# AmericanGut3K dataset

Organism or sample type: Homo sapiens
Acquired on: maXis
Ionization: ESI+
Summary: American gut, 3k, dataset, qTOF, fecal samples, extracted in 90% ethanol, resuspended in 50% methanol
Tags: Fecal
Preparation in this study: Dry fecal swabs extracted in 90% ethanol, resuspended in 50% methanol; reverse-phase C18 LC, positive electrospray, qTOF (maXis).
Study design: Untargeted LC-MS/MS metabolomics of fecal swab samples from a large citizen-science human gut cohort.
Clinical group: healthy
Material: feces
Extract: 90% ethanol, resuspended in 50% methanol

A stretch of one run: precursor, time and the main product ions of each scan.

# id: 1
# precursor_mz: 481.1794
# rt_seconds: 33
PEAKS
[155.0665, 60]
[203.0910, 67]
[213.0873, 65]
[216.1178, 92]
[226.0771, 67]
[269.0384, 62]
[290.1570, 70]
[291.1281, 88]
[301.1349, 92]
[311.0909, 67]
[318.0760, 77]
[345.0908, 60]
[389.0458, 73]
[435.0683, 65]
[448.2364, 90]
[463.1849, 100]
[478.2691, 75]
[479.1905, 97]

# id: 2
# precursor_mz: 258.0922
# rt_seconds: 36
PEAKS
[86.0987, 9]
[91.0376, 6]
[110.0335, 7]
[129.1045, 8]
[136.0716, 6]
[154.0848, 7]
[166.0590, 6]
[169.0932, 6]
[184.0293, 6]
[185.1024, 6]
[186.1131, 6]
[197.0901, 6]
[202.9956, 6]
[213.0810, 13]
[214.1446, 6]
[218.9204, 9]
[235.1264, 6]
[258.0947, 100]

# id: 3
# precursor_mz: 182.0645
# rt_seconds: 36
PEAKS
[84.0433, 5]
[84.0824, 17]
[86.0996, 6]
[91.0551, 5]
[102.9844, 6]
[113.9641, 19]
[131.9729, 5]
[141.9575, 13]
[147.1107, 9]
[150.0543, 15]
[159.9688, 12]
[165.0465, 6]
[167.0461, 23]
[167.0773, 5]
[168.0489, 8]
[172.0512, 5]
[172.1147, 5]
[182.0684, 100]

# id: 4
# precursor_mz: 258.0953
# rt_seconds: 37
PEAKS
[84.0801, 15]
[110.0708, 10]
[113.0304, 9]
[113.0716, 9]
[127.0496, 12]
[130.0854, 8]
[152.0697, 18]
[164.9884, 9]
[166.0870, 10]
[200.9796, 8]
[211.1398, 8]
[222.1926, 8]
[223.0481, 8]
[225.0649, 8]
[226.8505, 9]
[239.1115, 15]
[240.1032, 8]
[258.0959, 100]

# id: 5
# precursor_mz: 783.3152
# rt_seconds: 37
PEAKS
[85.0298, 10]
[97.0296, 20]
[113.0592, 23]
[143.0696, 66]
[145.0513, 25]
[163.0585, 14]
[173.0838, 18]
[185.0857, 14]
[203.0905, 54]
[221.1019, 100]
[222.1067, 21]
[273.0546, 11]
[351.0895, 11]
[383.1558, 26]
[384.1529, 13]
[441.1968, 21]
[711.1731, 11]
[744.5614, 11]

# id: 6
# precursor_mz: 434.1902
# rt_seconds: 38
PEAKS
[129.1316, 11]
[143.1208, 13]
[169.0976, 32]
[201.0663, 12]
[223.9091, 10]
[232.0619, 10]
[240.1689, 14]
[251.1024, 10]
[259.1034, 11]
[289.0930, 12]
[315.1851, 12]
[324.1671, 14]
[347.1617, 12]
[349.1404, 10]
[382.2009, 11]
[391.1438, 11]
[432.1955, 12]
[434.1873, 100]

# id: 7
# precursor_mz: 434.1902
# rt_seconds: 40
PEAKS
[97.0312, 7]
[127.0412, 7]
[139.0371, 8]
[154.1072, 9]
[169.0991, 23]
[170.0940, 8]
[177.1689, 9]
[201.0703, 16]
[268.1858, 9]
[294.0789, 9]
[298.0065, 9]
[323.1458, 9]
[324.1585, 11]
[392.1753, 12]
[394.1800, 13]
[416.1732, 9]
[417.1582, 14]
[434.1877, 100]

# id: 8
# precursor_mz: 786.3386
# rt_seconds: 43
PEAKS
[97.0313, 11]
[113.0592, 13]
[127.0380, 8]
[143.0705, 57]
[144.0727, 10]
[145.0488, 11]
[155.0694, 6]
[166.0871, 24]
[167.0705, 7]
[185.0831, 15]
[203.0944, 41]
[221.1033, 100]
[222.1061, 14]
[310.1221, 5]
[383.1563, 13]
[441.2065, 12]
[457.9828, 5]
[622.0272, 72]

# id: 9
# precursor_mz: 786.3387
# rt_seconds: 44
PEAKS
[113.0577, 15]
[143.0703, 66]
[145.0473, 12]
[155.0711, 11]
[166.0886, 32]
[185.0757, 9]
[203.0905, 58]
[221.1029, 100]
[222.1054, 17]
[330.1104, 9]
[333.0523, 9]
[383.1516, 19]
[442.2153, 15]
[481.1903, 21]
[540.0102, 12]
[622.0292, 73]
[623.0284, 12]
[786.3497, 10]

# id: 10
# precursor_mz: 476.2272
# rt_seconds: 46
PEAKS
[97.0278, 19]
[113.0593, 41]
[120.0853, 9]
[127.0402, 14]
[140.1382, 8]
[143.0698, 100]
[144.0744, 11]
[155.0678, 12]
[185.0816, 40]
[203.0926, 27]
[249.0791, 18]
[261.1651, 10]
[279.1449, 32]
[317.0860, 8]
[322.0761, 8]
[367.1440, 12]
[383.1502, 8]
[421.1618, 8]

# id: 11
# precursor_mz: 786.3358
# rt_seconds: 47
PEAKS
[97.0271, 7]
[113.0585, 11]
[127.0404, 14]
[143.0707, 42]
[155.0714, 10]
[166.0874, 22]
[185.0797, 15]
[203.0901, 47]
[221.1018, 78]
[222.1058, 9]
[310.1271, 6]
[330.1083, 8]
[383.1604, 13]
[539.1547, 6]
[540.0151, 9]
[559.7035, 8]
[622.0293, 100]
[623.0275, 27]

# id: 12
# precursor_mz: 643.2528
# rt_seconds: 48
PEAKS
[122.0555, 33]
[193.0369, 32]
[263.0673, 60]
[264.9268, 32]
[330.1103, 80]
[331.1161, 35]
[332.1206, 32]
[337.0817, 38]
[351.0689, 39]
[411.1339, 74]
[423.1531, 100]
[424.1519, 43]
[455.1040, 44]
[455.6707, 31]
[481.1807, 40]
[583.2310, 52]
[640.2391, 31]
[640.9133, 35]
